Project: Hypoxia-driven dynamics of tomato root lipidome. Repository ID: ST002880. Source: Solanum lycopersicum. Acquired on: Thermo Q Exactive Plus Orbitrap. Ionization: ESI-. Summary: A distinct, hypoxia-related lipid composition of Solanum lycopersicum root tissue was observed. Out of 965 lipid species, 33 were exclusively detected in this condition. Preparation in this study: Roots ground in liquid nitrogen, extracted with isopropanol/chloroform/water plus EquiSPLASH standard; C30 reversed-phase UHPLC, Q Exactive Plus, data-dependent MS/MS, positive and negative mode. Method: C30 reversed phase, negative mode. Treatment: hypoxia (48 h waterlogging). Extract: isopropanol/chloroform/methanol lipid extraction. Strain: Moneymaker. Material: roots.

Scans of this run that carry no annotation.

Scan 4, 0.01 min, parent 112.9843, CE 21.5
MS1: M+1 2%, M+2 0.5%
[68.9943, 100] [71.0276, 2] [112.9843, 10]

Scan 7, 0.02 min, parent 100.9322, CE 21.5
[83.9293, 1] [100.9322, 100]

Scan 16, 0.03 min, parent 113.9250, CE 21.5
[59.0650, 4] [68.9943, 66] [69.9976, 54] [97.9299, 16] [113.9249, 100]

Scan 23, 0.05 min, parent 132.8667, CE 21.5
[100.9321, 1] [115.9193, 14] [132.8666, 100]

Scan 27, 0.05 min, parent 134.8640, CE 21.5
[134.8429, 1] [134.8641, 100] [134.8926, 4] [135.0434, 1]

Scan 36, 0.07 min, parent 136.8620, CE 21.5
[92.9185, 2] [93.0333, 4] [136.8616, 100]

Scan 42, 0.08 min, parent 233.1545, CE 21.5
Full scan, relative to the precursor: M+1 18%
[56.9385, 1] [83.0486, 1] [85.9285, 1] [86.9928, 1] [100.9244, 2] [101.9234, 1] [101.9320, 1] [115.9194, 1] [116.9197, 2] [132.8669, 1] [134.8643, 2] [139.9024, 1] [144.9503, 2] [158.9301, 2] [163.9724, 1] [176.9423, 2] [187.9342, 2] [188.9422, 11] [189.9401, 2] [233.1544, 100]

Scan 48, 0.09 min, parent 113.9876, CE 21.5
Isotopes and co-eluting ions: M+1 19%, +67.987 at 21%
[68.9942, 100] [69.9976, 87] [97.9296, 11] [113.9875, 20]

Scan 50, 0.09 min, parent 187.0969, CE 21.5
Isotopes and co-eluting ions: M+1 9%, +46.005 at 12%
[99.9245, 14] [113.9246, 4] [115.9195, 8] [116.9272, 4] [125.0959, 47] [125.8721, 7] [126.0994, 3] [137.0999, 2] [141.8670, 9] [142.8968, 9] [143.8981, 12] [150.0938, 3] [158.8924, 12] [159.8804, 4] [159.8931, 20] [175.9414, 2] [187.0970, 100]

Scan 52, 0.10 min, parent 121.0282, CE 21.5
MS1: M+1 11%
[57.9743, 6] [70.9963, 15] [121.0282, 100]

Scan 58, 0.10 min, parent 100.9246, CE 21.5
[53.0153, 2] [62.0106, 2] [100.9245, 100]

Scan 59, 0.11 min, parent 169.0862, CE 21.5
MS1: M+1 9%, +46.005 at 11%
[71.0484, 25] [125.0595, 7] [125.0959, 100] [135.9653, 5] [169.0861, 39]
